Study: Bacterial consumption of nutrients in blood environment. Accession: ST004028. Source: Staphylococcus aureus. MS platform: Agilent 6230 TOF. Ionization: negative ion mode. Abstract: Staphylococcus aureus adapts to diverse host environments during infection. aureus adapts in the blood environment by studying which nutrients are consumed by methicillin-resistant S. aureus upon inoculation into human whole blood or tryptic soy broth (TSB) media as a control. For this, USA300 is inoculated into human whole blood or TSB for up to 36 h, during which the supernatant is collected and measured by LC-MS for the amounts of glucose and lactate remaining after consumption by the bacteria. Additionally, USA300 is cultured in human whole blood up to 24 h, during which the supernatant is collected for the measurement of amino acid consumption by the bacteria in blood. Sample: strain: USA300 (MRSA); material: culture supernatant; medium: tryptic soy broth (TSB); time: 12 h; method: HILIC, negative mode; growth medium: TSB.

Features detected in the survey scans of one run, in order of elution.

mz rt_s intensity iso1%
495.299 250 2.8e4 -
388.200 250 2.6e4 -
450.142 250 1.9e4 -
261.083 250 1.5e4 -
303.147 250 1.2e4 -
401.161 250 1.2e4 -
612.275 250 1.0e4 -
346.154 250 8.4e3 -
548.288 250 7.9e3 -
393.109 250 7.6e3 -
502.239 250 7.2e3 -
345.182 250 6.7e3 -
574.497 250 6.7e3 -
310.104 250 6.1e3 -
117.018 250 5.7e3 -
504.248 250 5.7e3 -
585.243 250 5.5e3 -
381.194 251 1.4e4 -
417.125 251 1.4e4 -
419.196 251 1.4e4 -
604.193 251 9.6e3 -
514.243 251 7.2e3 -
173.051 251 7.0e3 -
571.496 252 4.3e4 39
448.228 252 4.0e4 -
206.056 252 2.8e4 -
197.997 252 1.7e4 -
483.185 252 9.3e3 -
162.022 252 8.7e3 -
423.186 252 8.2e3 -
476.158 252 8.0e3 -
104.953 252 7.8e3 -
307.093 252 7.7e3 -
314.205 252 7.5e3 -
512.271 252 7.0e3 -
173.054 252 6.9e3 -
783.391 252 6.0e3 -
449.249 253 4.5e4 26
353.149 253 3.5e4 -
292.149 253 3.5e4 -
471.276 253 3.2e4 -
455.102 253 3.1e4 -
387.119 253 2.3e4 -
392.172 253 2.2e4 -
268.128 253 2.0e4 -
102.956 253 2.0e4 -
261.085 253 1.9e4 -
402.217 253 1.4e4 -
422.184 253 1.3e4 -
456.213 253 1.3e4 -
547.224 253 1.1e4 -
538.222 253 1.0e4 -
534.291 253 1.0e4 -
182.035 253 8.8e3 -
746.408 253 8.4e3 -
510.245 253 8.0e3 -
269.060 253 6.9e3 -
313.096 253 6.4e3 -
240.090 253 6.3e3 -
199.997 253 6.1e3 -
1088.382 253 5.9e3 -
478.221 253 5.8e3 -
751.439 253 5.6e3 -
627.556 253 5.3e3 -
558.286 253 5.1e3 -
166.017 254 1.9e4 -
158.990 254 1.4e4 -
275.099 254 1.3e4 -
244.037 254 6.7e3 -
241.048 254 6.5e3 -
385.158 254 6.4e3 -
737.448 254 6.4e3 -
268.901 254 6.0e3 -
545.219 254 5.8e3 -
595.287 254 5.6e3 -
390.148 255 1.9e4 -
511.290 255 1.3e4 -
577.317 255 5.5e3 -
485.257 256 4.3e4 -
482.154 256 3.6e4 -
210.962 256 3.2e4 -
365.197 256 2.7e4 -
263.997 256 2.6e4 -
509.248 256 2.2e4 -
331.156 256 1.8e4 -
541.252 256 1.8e4 -
302.083 256 1.8e4 -
92.927 256 1.8e4 -
573.495 256 1.7e4 -
357.116 256 1.6e4 -
406.195 256 1.5e4 -
139.014 256 1.4e4 -
486.248 256 1.4e4 -
413.192 256 1.4e4 -
146.964 256 1.3e4 -
602.289 256 1.3e4 -
175.981 256 1.2e4 -
430.230 256 1.1e4 -
300.040 256 9.7e3 -
576.322 256 9.6e3 -
496.304 256 9.4e3 -
530.237 256 9.2e3 -
863.435 256 9.0e3 64
290.121 256 8.9e3 -
375.088 256 8.2e3 -
332.134 256 7.5e3 -
542.291 256 7.4e3 -
177.064 256 7.2e3 -
656.299 256 7.0e3 -
512.256 256 6.6e3 -
502.250 256 6.5e3 -
164.012 256 6.2e3 -
347.124 256 6.0e3 -
654.307 256 5.9e3 -
517.227 256 5.4e3 -
712.334 256 5.3e3 -
444.177 257 3.2e4 -
466.140 257 1.8e4 -
416.161 257 1.5e4 -
735.450 257 1.3e4 59
192.939 257 1.2e4 -
472.278 257 1.1e4 -
459.226 257 9.7e3 -
65.999 257 8.7e3 -
468.138 257 8.4e3 -
608.295 257 6.0e3 -
559.238 257 5.3e3 -
130.956 258 4.3e4 -
300.169 258 1.4e4 -
409.185 258 1.3e4 -
594.290 258 9.2e3 -
321.114 258 7.8e3 -
535.237 258 6.2e3 -
505.209 258 6.2e3 -
211.031 258 6.0e3 -
434.162 258 5.9e3 -
459.317 258 5.6e3 -
154.035 258 5.4e3 -
208.934 259 3.1e4 -
116.927 259 2.9e4 -
296.107 259 2.2e4 -
507.246 259 2.2e4 39
451.225 259 1.8e4 -
387.127 259 1.7e4 -
430.164 259 1.6e4 -
119.946 259 1.5e4 -
456.208 259 1.4e4 -
649.512 259 1.3e4 -
486.242 259 1.3e4 -
170.943 259 1.3e4 -
94.924 259 1.2e4 -
711.331 259 1.2e4 -
539.354 259 1.1e4 -
218.041 259 1.1e4 -
383.166 259 9.3e3 -
611.193 259 9.2e3 -
460.168 259 8.4e3 -
264.996 259 7.0e3 -
580.275 259 5.2e3 -
178.026 260 3.1e4 -
200.047 260 3.1e4 -
142.050 260 2.0e4 -
243.132 260 2.0e4 -
301.131 260 1.9e4 -
398.165 260 1.9e4 35
315.133 260 1.8e4 -
256.044 260 1.8e4 -
230.157 260 1.6e4 -
180.024 260 1.2e4 -
299.090 260 9.5e3 -
285.081 260 6.8e3 -
306.123 260 6.7e3 -
560.293 260 6.2e3 -
566.280 260 6.1e3 -
545.226 260 5.9e3 -
677.544 260 5.9e3 -
651.210 260 5.6e3 -
208.970 261 3.7e4 -
538.358 261 3.0e4 -
140.985 261 1.9e4 -
513.242 261 1.7e4 -
374.188 261 1.5e4 -
271.083 261 1.4e4 -
202.045 261 1.3e4 -
320.129 261 1.2e4 -
220.069 261 1.1e4 -
573.316 261 1.1e4 -
405.197 261 1.0e4 -
438.218 261 8.6e3 -
446.191 261 7.3e3 -
375.094 261 6.1e3 -
370.151 262 4.5e4 -
230.010 262 3.8e4 -
437.229 262 3.0e4 -
192.030 262 2.9e4 -
531.243 262 2.8e4 34
574.329 262 2.7e4 40
467.216 262 2.4e4 -
253.111 262 2.2e4 -
477.254 262 1.9e4 -
164.070 262 1.9e4 -
416.170 262 1.7e4 -
379.172 262 1.7e4 -
511.235 262 1.7e4 -
318.112 262 1.6e4 -
480.258 262 1.4e4 -
263.103 262 1.3e4 -
371.149 262 1.2e4 -
624.305 262 1.2e4 65
311.109 262 1.2e4 -
491.255 262 1.1e4 -
308.101 262 1.1e4 -
592.275 262 9.1e3 -
239.089 262 9.1e3 -
466.248 262 9.1e3 -
210.074 262 9.1e3 -
166.061 262 9.0e3 -
494.234 262 8.1e3 -
235.097 262 6.8e3 -
232.057 262 6.6e3 -
452.246 262 6.4e3 -
650.516 262 6.1e3 -
549.250 262 5.6e3 -
604.267 263 2.1e4 -
373.213 263 1.9e4 -
306.024 263 1.5e4 -
320.139 263 1.4e4 -
369.158 263 1.2e4 -
547.230 263 1.1e4 -
248.050 263 1.0e4 -
542.296 263 9.3e3 -
606.301 263 7.2e3 -
533.232 263 7.0e3 -
584.262 263 5.4e3 -
215.138 264 2.3e4 -
428.187 264 2.1e4 -
436.233 264 2.1e4 -
255.025 264 1.9e4 -
291.090 264 1.5e4 -
316.148 264 1.5e4 -
303.145 264 1.4e4 -
397.170 264 1.2e4 -
383.159 264 1.1e4 -
314.200 264 9.1e3 -
515.233 264 8.8e3 -
103.002 264 7.1e3 -
171.064 264 7.1e3 -
226.071 264 6.9e3 -
284.095 264 6.8e3 -
238.931 264 6.0e3 -
492.223 264 5.7e3 -
399.256 264 5.7e3 -
591.270 264 5.6e3 -
652.330 264 5.4e3 -
289.138 265 4.6e4 -
475.263 265 3.7e4 -
327.115 265 3.1e4 -
219.044 265 2.0e4 -
390.166 265 2.0e4 -
521.173 265 1.5e4 -
472.197 265 1.5e4 -
311.165 265 1.0e4 -
316.045 265 7.9e3 -
231.014 265 7.6e3 -
543.247 265 6.9e3 -
278.136 265 6.6e3 -
588.308 265 6.5e3 -
590.306 265 6.3e3 -
381.187 266 2.1e4 -
476.261 266 1.3e4 -
310.107 266 8.0e3 -
533.222 266 7.1e3 -
600.276 266 6.4e3 -
536.279 266 5.9e3 -
443.241 267 2.1e4 -
486.224 267 9.5e3 -
845.400 267 9.4e3 -
411.112 267 8.4e3 -
492.230 267 6.5e3 -
511.060 267 6.0e3 -
479.260 268 4.4e4 -
449.060 268 2.2e4 -
478.212 268 2.0e4 -
555.239 268 1.6e4 -
585.271 268 1.5e4 -
717.215 268 1.5e4 -
642.286 268 1.3e4 -
586.283 268 1.1e4 -
290.130 268 1.0e4 -
536.200 268 1.0e4 -
556.284 268 8.1e3 -
739.196 268 7.9e3 -
468.211 268 7.7e3 -
632.307 268 7.7e3 -
578.303 268 7.7e3 -
730.338 268 7.7e3 -
496.283 268 7.1e3 -
235.103 268 7.1e3 -
621.248 268 7.0e3 -
305.105 268 6.8e3 -
520.245 268 6.8e3 -
521.088 268 6.6e3 -
889.412 268 6.0e3 -
599.278 268 5.9e3 -
733.377 268 5.7e3 -
619.315 268 5.5e3 -
330.176 269 2.4e4 -
387.129 269 2.0e4 -
451.062 269 1.4e4 -
331.167 269 1.1e4 -
564.305 269 6.5e3 -
649.251 269 6.5e3 -
453.102 270 2.2e4 -
537.110 270 1.3e4 -
696.351 270 1.0e4 -
535.206 270 6.1e3 -
697.344 270 5.7e3 -
459.092 271 2.4e4 -
287.129 271 2.0e4 -
593.226 271 1.8e4 -
473.061 271 1.3e4 -
422.194 271 1.2e4 -
192.027 271 9.4e3 -
461.087 271 9.2e3 -
732.386 271 8.7e3 -
346.150 271 8.1e3 -
503.257 271 7.4e3 -
273.141 272 2.4e4 -
422.128 272 1.7e4 -
443.631 272 1.3e4 -
753.239 272 1.1e4 -
527.077 272 1.1e4 -
618.310 272 9.5e3 -
602.267 272 7.6e3 -
775.218 272 6.9e3 -
765.362 272 6.9e3 -
686.340 272 6.8e3 -
571.258 272 6.6e3 -
572.297 272 6.0e3 -
321.117 272 5.8e3 -
455.242 273 4.4e4 31
910.252 273 3.2e4 42
691.238 273 3.2e4 33
932.234 273 2.1e4 43
601.249 273 2.0e4 -
596.286 273 1.7e4 -
781.398 273 1.5e4 52
713.217 273 1.4e4 -
423.199 273 1.1e4 -
560.306 273 8.7e3 -
310.103 273 8.5e3 -
541.249 273 7.2e3 -
620.307 273 6.9e3 -
278.132 273 5.9e3 -
611.290 273 5.5e3 -
427.193 274 1.3e4 -
954.216 274 1.0e4 -
426.178 275 2.3e4 -
272.071 275 1.1e4 -
592.291 275 7.1e3 -
383.165 276 1.1e4 -
557.267 276 8.1e3 -
280.102 276 6.8e3 -
968.007 276 6.7e3 -
591.302 276 6.1e3 -
357.130 277 2.1e4 -
481.243 277 1.9e4 -
758.249 277 1.8e4 39
531.230 277 1.5e4 -
459.236 277 1.2e4 -
798.406 277 8.2e3 -
202.068 277 8.1e3 -
247.108 277 7.6e3 -
348.090 277 7.4e3 -
236.090 277 6.7e3 -
424.163 277 6.7e3 -
641.308 277 5.7e3 -
304.079 278 1.6e4 -
662.261 278 1.3e4 -
491.223 278 9.0e3 -
130.086 278 8.6e3 -
378.917 278 6.4e3 -
114.933 278 6.2e3 -
194.925 278 5.6e3 -
380.092 279 2.2e4 -
266.112 279 2.2e4 -
406.123 279 9.9e3 -
197.963 279 8.5e3 -
272.121 279 8.0e3 -
589.305 279 7.2e3 -
176.091 279 7.0e3 -
845.271 279 6.5e3 -
133.924 279 6.3e3 -
146.922 279 5.4e3 -
381.184 280 2.1e4 -
404.202 280 1.7e4 -
513.232 280 1.5e4 -
505.208 280 1.5e4 -
303.149 280 1.2e4 -
538.342 280 1.2e4 -
